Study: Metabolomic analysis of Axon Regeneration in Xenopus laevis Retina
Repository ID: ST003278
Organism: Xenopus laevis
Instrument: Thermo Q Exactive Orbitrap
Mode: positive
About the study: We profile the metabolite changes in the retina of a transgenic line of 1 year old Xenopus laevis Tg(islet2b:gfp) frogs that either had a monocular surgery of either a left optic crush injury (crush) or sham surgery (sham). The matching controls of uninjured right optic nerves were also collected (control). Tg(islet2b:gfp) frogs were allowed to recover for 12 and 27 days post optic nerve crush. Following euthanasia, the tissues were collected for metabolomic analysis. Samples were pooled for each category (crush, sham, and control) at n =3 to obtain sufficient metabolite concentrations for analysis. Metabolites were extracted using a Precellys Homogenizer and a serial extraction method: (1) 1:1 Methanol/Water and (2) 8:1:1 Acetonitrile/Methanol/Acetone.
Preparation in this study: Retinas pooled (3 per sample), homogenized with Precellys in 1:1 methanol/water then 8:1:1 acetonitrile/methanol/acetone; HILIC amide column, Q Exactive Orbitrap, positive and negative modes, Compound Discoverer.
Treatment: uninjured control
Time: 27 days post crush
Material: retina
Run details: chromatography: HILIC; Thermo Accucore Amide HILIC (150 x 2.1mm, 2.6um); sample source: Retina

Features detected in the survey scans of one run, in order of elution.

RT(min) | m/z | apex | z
1.37 | 228.2680 | 9.2e5 | 1
1.37 | 664.4612 | 9.1e5 | 1
1.37 | 478.2917 | 9.0e5 | 1
1.37 | 484.1675 | 8.9e5 | -
1.37 | 100.1123 | 8.8e5 | -
1.37 | 380.3359 | 8.1e5 | -
1.37 | 444.3305 | 7.8e5 | 1
1.37 | 520.3314 | 7.5e5 | -
1.37 | 239.1482 | 7.5e5 | -
1.37 | 372.2581 | 7.2e5 | -
1.37 | 708.4873 | 7.0e5 | 1
1.37 | 528.4092 | 6.8e5 | 1
1.37 | 556.4404 | 6.7e5 | -
1.37 | 182.1899 | 6.5e5 | -
1.37 | 320.2883 | 6.4e5 | -
1.37 | 586.4508 | 6.2e5 | 1
1.37 | 449.3475 | 6.1e5 | 1
1.37 | 345.2302 | 6.1e5 | -
1.37 | 431.2457 | 6.1e5 | -
1.37 | 600.4665 | 5.9e5 | 1
1.37 | 285.2893 | 5.6e5 | -
1.37 | 361.3647 | 5.6e5 | -
1.37 | 742.4483 | 5.5e5 | 1
1.37 | 196.2055 | 5.1e5 | -
1.37 | 308.2422 | 5.0e5 | -
1.37 | 786.4742 | 4.6e5 | 1
1.37 | 564.3576 | 4.5e5 | -
1.37 | 271.2737 | 4.3e5 | -
1.37 | 809.4818 | 4.3e5 | -
1.37 | 434.2656 | 4.2e5 | -
1.37 | 320.2939 | 4.2e5 | -
1.37 | 658.5083 | 4.1e5 | 1
1.37 | 400.3046 | 4.1e5 | -
1.37 | 350.3255 | 4.0e5 | -
1.37 | 299.3048 | 4.0e5 | -
1.37 | 319.2947 | 4.0e5 | -
1.37 | 106.0864 | 4.0e5 | -
1.37 | 366.2911 | 3.9e5 | -
1.37 | 699.4253 | 3.8e5 | -
1.37 | 452.3934 | 3.8e5 | -
1.37 | 130.1589 | 3.7e5 | -
1.37 | 285.3272 | 3.7e5 | -
1.37 | 114.1277 | 3.6e5 | -
1.37 | 371.0913 | 3.6e5 | -
1.37 | 368.4241 | 3.6e5 | -
1.37 | 338.2598 | 3.5e5 | -
1.37 | 222.1694 | 3.5e5 | -
1.37 | 258.2784 | 3.5e5 | -
1.37 | 644.4927 | 3.5e5 | 1
1.37 | 97.0399 | 3.4e5 | -
1.37 | 296.2424 | 3.4e5 | -
1.37 | 242.2836 | 3.4e5 | -
1.37 | 656.3923 | 3.3e5 | -
1.37 | 422.3826 | 3.3e5 | -
1.37 | 702.5342 | 3.3e5 | 1
1.37 | 571.4591 | 3.2e5 | -
1.37 | 466.4090 | 3.2e5 | -
1.37 | 700.4185 | 3.1e5 | 1
1.37 | 485.3864 | 3.1e5 | -
1.37 | 97.0763 | 2.9e5 | -
1.37 | 243.1549 | 2.8e5 | -
1.37 | 455.3758 | 2.8e5 | -
1.37 | 441.3605 | 2.8e5 | -
1.37 | 688.5182 | 2.7e5 | 1
1.37 | 312.3616 | 2.7e5 | -
1.37 | 387.0860 | 2.6e5 | -
1.37 | 608.3833 | 2.6e5 | -
1.37 | 452.3204 | 2.6e5 | -
1.37 | 674.5030 | 2.6e5 | -
1.37 | 428.3358 | 2.4e5 | -
1.37 | 102.0552 | 2.4e5 | -
1.37 | 250.2006 | 2.4e5 | -
1.37 | 462.3484 | 2.2e5 | -
1.37 | 462.2964 | 2.1e5 | -
1.37 | 615.4855 | 2.1e5 | -
1.37 | 540.4453 | 2.1e5 | -
1.37 | 234.2040 | 2.1e5 | -
1.37 | 420.3306 | 1.9e5 | -
1.37 | 732.5439 | 1.9e5 | -
1.37 | 378.3564 | 1.9e5 | -
1.37 | 584.4713 | 1.9e5 | -
1.37 | 511.0840 | 1.9e5 | -
1.37 | 946.7737 | 1.9e5 | -
1.37 | 573.4384 | 1.8e5 | -
1.37 | 510.4351 | 1.8e5 | -
1.37 | 554.4610 | 1.8e5 | -
1.37 | 397.3342 | 1.7e5 | -
1.37 | 430.3747 | 1.7e5 | -
1.37 | 698.5328 | 1.7e5 | -
1.37 | 405.0520 | 1.7e5 | -
1.37 | 322.1341 | 1.6e5 | -
1.37 | 87.7016 | 1.6e5 | -
1.37 | 524.4140 | 1.5e5 | -
1.37 | 430.2997 | 1.5e5 | -
1.37 | 298.1851 | 1.4e5 | -
1.37 | 230.2472 | 1.4e5 | -
1.37 | 746.5598 | 1.4e5 | -
1.37 | 842.5023 | 1.4e5 | -
1.37 | 90.0917 | 1.3e5 | -
1.37 | 789.3272 | 1.3e5 | -
1.44 | 532.3828 | 2.5e6 | 1
1.44 | 421.3160 | 2.5e6 | 1
1.44 | 233.2006 | 2.4e6 | 1
1.44 | 432.2791 | 2.4e6 | 1
1.44 | 610.3699 | 2.4e6 | 1
1.44 | 488.3566 | 2.4e6 | 1
1.44 | 346.3093 | 2.3e6 | 1
1.44 | 284.2058 | 2.2e6 | -
1.44 | 87.0921 | 2.2e6 | -
1.44 | 566.3438 | 2.2e6 | 1
1.44 | 352.1813 | 2.1e6 | 1
1.44 | 430.2423 | 2.0e6 | 1
1.44 | 620.4350 | 2.0e6 | 1
1.44 | 212.1487 | 2.0e6 | -
1.44 | 125.1072 | 1.9e6 | -
1.44 | 228.2680 | 1.8e6 | -
1.44 | 482.4038 | 1.8e6 | 1
1.44 | 654.3960 | 1.7e6 | 1
1.44 | 440.4085 | 1.7e6 | 1
1.44 | 273.1664 | 1.7e6 | -
1.44 | 438.3776 | 1.7e6 | 1
1.44 | 349.1822 | 1.6e6 | 1
1.44 | 522.3177 | 1.6e6 | 1
1.44 | 444.3305 | 1.6e6 | -
1.44 | 328.2319 | 1.6e6 | 1
1.44 | 498.3985 | 1.5e6 | 1
1.44 | 394.3516 | 1.5e6 | 1
1.44 | 698.4221 | 1.5e6 | 1
1.44 | 321.1300 | 1.5e6 | 1
1.44 | 141.1383 | 1.5e6 | -
1.44 | 318.2782 | 1.5e6 | 1
1.44 | 468.4398 | 1.5e6 | 1
1.44 | 460.2678 | 1.5e6 | 1
1.44 | 179.0633 | 1.4e6 | -
1.44 | 326.3771 | 1.4e6 | -
1.44 | 664.4611 | 1.4e6 | 1
1.44 | 284.3220 | 1.4e6 | -
1.44 | 454.3724 | 1.4e6 | 1
1.44 | 240.1798 | 1.4e6 | -
1.44 | 239.1481 | 1.3e6 | -
1.44 | 337.1453 | 1.3e6 | 1
1.44 | 365.1562 | 1.3e6 | -
1.44 | 476.3052 | 1.3e6 | 1
1.44 | 708.5094 | 1.3e6 | -
1.44 | 410.3464 | 1.3e6 | 1
1.44 | 526.4298 | 1.3e6 | 1
1.44 | 195.1222 | 1.3e6 | -
1.44 | 314.3043 | 1.3e6 | -
1.44 | 277.1132 | 1.2e6 | -
1.44 | 139.1226 | 1.2e6 | -
1.44 | 299.1203 | 1.2e6 | 1
1.44 | 424.3619 | 1.2e6 | 1
1.44 | 81.0452 | 1.2e6 | -
1.44 | 409.1822 | 1.1e6 | -
1.44 | 440.3569 | 1.1e6 | 1
1.44 | 95.0607 | 1.1e6 | -
1.44 | 312.2886 | 1.1e6 | -
1.44 | 132.1017 | 1.1e6 | -
1.44 | 478.2915 | 1.1e6 | 1
1.44 | 484.3830 | 1.1e6 | 1
1.44 | 468.3881 | 1.1e6 | 1
1.44 | 380.3358 | 1.1e6 | -
1.44 | 449.3473 | 1.1e6 | -
1.44 | 393.2082 | 1.1e6 | -
1.44 | 520.3314 | 1.0e6 | 1
1.44 | 296.2939 | 1.0e6 | 1
1.44 | 277.1040 | 1.0e6 | -
1.44 | 144.9818 | 1.0e6 | -
1.44 | 284.3385 | 1.0e6 | -
1.44 | 527.2732 | 1.0e6 | 1
1.44 | 118.0862 | 1.0e6 | -
1.44 | 708.4875 | 9.8e5 | -
1.44 | 553.3120 | 9.6e5 | -
1.44 | 631.2994 | 9.5e5 | -
1.44 | 366.2911 | 9.4e5 | -
1.44 | 396.3308 | 9.3e5 | -
1.44 | 587.2731 | 9.3e5 | 1
1.44 | 270.2784 | 9.2e5 | -
1.44 | 153.1383 | 9.1e5 | -
1.44 | 570.4558 | 9.1e5 | 1
1.44 | 597.3384 | 9.0e5 | 1
1.44 | 542.4245 | 9.0e5 | -
1.44 | 173.1069 | 8.9e5 | -
1.44 | 443.3331 | 8.7e5 | -
1.44 | 111.0917 | 8.7e5 | -
1.44 | 313.3203 | 8.6e5 | 1
1.44 | 268.2110 | 8.6e5 | -
1.44 | 493.3120 | 8.6e5 | 1
1.44 | 284.3369 | 8.5e5 | -
1.44 | 219.0945 | 8.5e5 | -
1.44 | 614.4821 | 8.5e5 | 1
1.44 | 459.3278 | 8.4e5 | -
1.44 | 368.4241 | 8.3e5 | -
1.44 | 118.1226 | 8.3e5 | -
1.44 | 366.3202 | 8.2e5 | 1
1.44 | 338.2599 | 8.2e5 | -
1.44 | 528.4091 | 8.2e5 | -
1.44 | 372.2580 | 8.1e5 | -
1.44 | 556.4404 | 8.1e5 | -
1.44 | 641.3644 | 8.0e5 | 1
1.44 | 348.3250 | 7.8e5 | 1
1.44 | 675.3252 | 7.6e5 | 1
1.44 | 487.3591 | 7.6e5 | -
1.44 | 742.4484 | 7.6e5 | 1
1.44 | 483.2470 | 7.5e5 | -
1.44 | 116.1070 | 7.4e5 | -
1.44 | 196.2055 | 7.4e5 | -
1.44 | 132.0030 | 7.4e5 | -
1.44 | 69.0453 | 7.1e5 | -
1.44 | 398.2402 | 7.1e5 | -
1.44 | 509.2861 | 7.1e5 | -
1.44 | 537.3380 | 7.0e5 | 1
1.44 | 399.3069 | 7.0e5 | -
1.44 | 299.3048 | 6.9e5 | -
1.44 | 434.2656 | 6.9e5 | -
1.44 | 543.2468 | 6.9e5 | -
1.44 | 371.0910 | 6.8e5 | -
1.44 | 680.4782 | 6.7e5 | 1
1.44 | 449.2860 | 6.6e5 | -
1.44 | 271.2737 | 6.6e5 | -
1.44 | 586.4509 | 6.5e5 | 1
1.44 | 415.3017 | 6.5e5 | -
1.44 | 100.1123 | 6.4e5 | -
1.44 | 581.3642 | 6.4e5 | -
1.44 | 400.3046 | 6.3e5 | -
1.44 | 352.3048 | 6.2e5 | -
1.44 | 331.2080 | 6.2e5 | -
1.44 | 401.2862 | 6.2e5 | -
1.44 | 472.3619 | 6.1e5 | -
1.44 | 572.4355 | 6.1e5 | -
1.44 | 327.0724 | 6.1e5 | -
1.44 | 752.5135 | 6.0e5 | 1
1.44 | 233.0779 | 6.0e5 | -
1.44 | 719.3514 | 6.0e5 | -
1.44 | 284.3410 | 5.9e5 | -
1.44 | 312.3614 | 5.8e5 | -
1.44 | 258.2783 | 5.7e5 | -
1.44 | 308.2423 | 5.7e5 | -
1.44 | 208.1174 | 5.7e5 | -
1.44 | 429.3176 | 5.7e5 | -
1.44 | 121.0162 | 5.6e5 | -
1.44 | 659.5813 | 5.6e5 | -
1.44 | 453.2083 | 5.6e5 | -
1.44 | 242.2836 | 5.5e5 | -
1.44 | 503.3330 | 5.4e5 | -
1.44 | 571.2991 | 5.4e5 | -
1.44 | 270.3147 | 5.4e5 | -
1.44 | 867.5228 | 5.2e5 | -
1.44 | 342.3356 | 5.2e5 | -
1.44 | 374.3406 | 5.1e5 | -
1.44 | 71.0820 | 5.0e5 | -
1.44 | 630.4772 | 5.0e5 | -
1.44 | 437.2344 | 5.0e5 | -
1.44 | 272.2939 | 5.0e5 | -
1.44 | 302.2835 | 4.9e5 | -
1.44 | 330.3145 | 4.9e5 | -
1.44 | 130.1588 | 4.9e5 | -
1.44 | 600.4665 | 4.9e5 | -
1.44 | 251.1846 | 4.8e5 | -
1.44 | 458.1438 | 4.7e5 | -
1.44 | 685.3898 | 4.7e5 | -
1.44 | 429.3716 | 4.7e5 | -
1.44 | 786.4740 | 4.6e5 | -
1.44 | 342.1007 | 4.6e5 | -
1.44 | 473.3433 | 4.6e5 | -
1.44 | 195.1488 | 4.6e5 | -
1.44 | 314.2161 | 4.5e5 | -
1.44 | 445.3121 | 4.5e5 | -
1.44 | 452.3932 | 4.5e5 | -
1.44 | 591.3853 | 4.5e5 | -
1.44 | 387.0859 | 4.5e5 | -
1.44 | 385.2913 | 4.5e5 | -
1.44 | 519.3280 | 4.5e5 | -
1.44 | 444.3071 | 4.5e5 | -
1.44 | 702.5342 | 4.4e5 | -
1.44 | 564.3574 | 4.4e5 | -
1.44 | 91.0545 | 4.2e5 | -
1.44 | 115.1230 | 4.2e5 | -
1.44 | 531.3851 | 4.1e5 | -
1.44 | 158.1536 | 4.1e5 | -
1.44 | 513.4175 | 4.1e5 | -
1.44 | 399.2494 | 4.1e5 | -
1.44 | 503.3537 | 4.0e5 | -
1.44 | 371.2757 | 4.0e5 | -
1.44 | 204.0584 | 4.0e5 | -
1.44 | 391.1923 | 3.9e5 | -
1.44 | 416.2841 | 3.9e5 | -
1.44 | 405.0520 | 3.9e5 | -
1.44 | 425.2859 | 3.8e5 | -
1.44 | 547.3589 | 3.8e5 | 1
1.44 | 422.3826 | 3.8e5 | -
1.44 | 296.2423 | 3.8e5 | -
1.44 | 462.3484 | 3.6e5 | -
1.44 | 499.2206 | 3.6e5 | -
1.44 | 203.1749 | 3.6e5 | -
1.44 | 540.4453 | 3.6e5 | -
1.44 | 615.3249 | 3.5e5 | -
1.44 | 358.2423 | 3.5e5 | -
1.44 | 526.3571 | 3.5e5 | -
1.44 | 283.1741 | 3.5e5 | -
1.44 | 688.5180 | 3.5e5 | -
1.44 | 505.3119 | 3.5e5 | -
1.44 | 313.1975 | 3.4e5 | -
1.44 | 644.4922 | 3.4e5 | -
1.44 | 119.1179 | 3.4e5 | -
1.44 | 146.9800 | 3.4e5 | -
1.44 | 408.3671 | 3.4e5 | -
1.44 | 504.3362 | 3.4e5 | -
1.44 | 533.3433 | 3.4e5 | -
1.44 | 577.3693 | 3.3e5 | -
1.44 | 460.3101 | 3.2e5 | -
1.44 | 616.4609 | 3.2e5 | -
1.44 | 254.2833 | 3.2e5 | -
1.44 | 127.1228 | 3.2e5 | -
1.44 | 497.2342 | 3.2e5 | -
1.44 | 466.4089 | 3.2e5 | -
1.44 | 439.2207 | 3.2e5 | -
1.44 | 495.0890 | 3.1e5 | -
1.44 | 729.4160 | 3.1e5 | -
1.44 | 516.3878 | 3.1e5 | -
1.44 | 625.3896 | 3.1e5 | -
1.44 | 736.5397 | 3.1e5 | 1
1.44 | 242.2472 | 3.0e5 | -
1.44 | 228.2316 | 3.0e5 | -
1.44 | 428.3358 | 3.0e5 | -
1.44 | 547.3800 | 3.0e5 | -
1.44 | 796.5387 | 2.9e5 | -
1.44 | 129.1385 | 2.9e5 | -
1.44 | 155.1441 | 2.9e5 | -
1.44 | 121.9743 | 2.8e5 | -
1.44 | 270.1903 | 2.8e5 | -
1.44 | 591.4056 | 2.8e5 | -
1.44 | 506.3229 | 2.8e5 | -
1.44 | 172.1691 | 2.7e5 | -
1.44 | 496.4190 | 2.7e5 | -
1.44 | 215.1249 | 2.7e5 | -
1.44 | 243.1549 | 2.7e5 | -
1.44 | 165.1383 | 2.6e5 | -
1.44 | 277.0768 | 2.6e5 | -
1.44 | 81.9883 | 2.6e5 | -
1.44 | 652.4090 | 2.6e5 | -
1.44 | 326.2526 | 2.6e5 | -
1.44 | 628.4972 | 2.5e5 | -
1.44 | 462.2965 | 2.5e5 | -
1.44 | 334.2860 | 2.5e5 | -
1.44 | 301.0742 | 2.5e5 | -
1.44 | 633.2960 | 2.4e5 | -
1.44 | 561.3954 | 2.4e5 | -
1.44 | 434.3112 | 2.4e5 | -
1.44 | 517.3692 | 2.4e5 | -
1.44 | 368.2881 | 2.4e5 | -
1.44 | 280.1899 | 2.4e5 | -
1.44 | 481.2604 | 2.3e5 | -
1.44 | 635.4111 | 2.3e5 | -
1.44 | 452.3205 | 2.3e5 | -
1.44 | 674.5026 | 2.3e5 | -
1.44 | 141.1019 | 2.2e5 | -
1.44 | 732.5445 | 2.2e5 | -
1.44 | 590.4244 | 2.2e5 | -
1.44 | 489.3379 | 2.2e5 | -
1.44 | 82.0530 | 2.2e5 | -
1.44 | 608.3829 | 2.2e5 | -
1.44 | 575.4107 | 2.2e5 | -
1.44 | 405.2597 | 2.1e5 | -
1.44 | 721.5043 | 2.1e5 | -
1.44 | 342.2473 | 2.1e5 | -
1.44 | 788.4710 | 2.1e5 | -
1.44 | 206.0782 | 2.1e5 | -
1.44 | 540.3724 | 2.0e5 | -
1.44 | 789.3094 | 2.0e5 | -
1.44 | 221.0737 | 2.0e5 | -
1.44 | 342.2111 | 2.0e5 | -
1.44 | 174.1485 | 2.0e5 | -
1.44 | 336.3098 | 2.0e5 | -
1.44 | 200.2369 | 1.9e5 | -
1.44 | 746.5592 | 1.9e5 | -
1.44 | 546.3983 | 1.9e5 | -
1.44 | 557.1777 | 1.9e5 | -
1.44 | 97.0763 | 1.9e5 | -
1.44 | 533.3642 | 1.9e5 | -
1.44 | 386.2734 | 1.9e5 | -
1.44 | 148.0965 | 1.9e5 | -
1.44 | 319.1718 | 1.9e5 | -
1.44 | 679.4370 | 1.8e5 | -
1.44 | 810.4846 | 1.8e5 | -
1.44 | 840.5647 | 1.8e5 | -
1.44 | 496.3827 | 1.8e5 | -
1.44 | 830.5000 | 1.7e5 | -
1.44 | 286.3097 | 1.7e5 | -
1.44 | 669.4161 | 1.7e5 | -
1.44 | 507.3267 | 1.7e5 | -
1.44 | 473.2631 | 1.7e5 | -
1.44 | 696.4359 | 1.7e5 | -
1.44 | 718.5290 | 1.7e5 | -
1.44 | 525.2868 | 1.7e5 | -
1.44 | 87.6985 | 1.6e5 | -
1.44 | 231.1266 | 1.6e5 | -
1.44 | 776.5702 | 1.6e5 | -
1.53 | 105.0425 | 2.1e6 | -
1.53 | 102.0915 | 1.3e6 | -
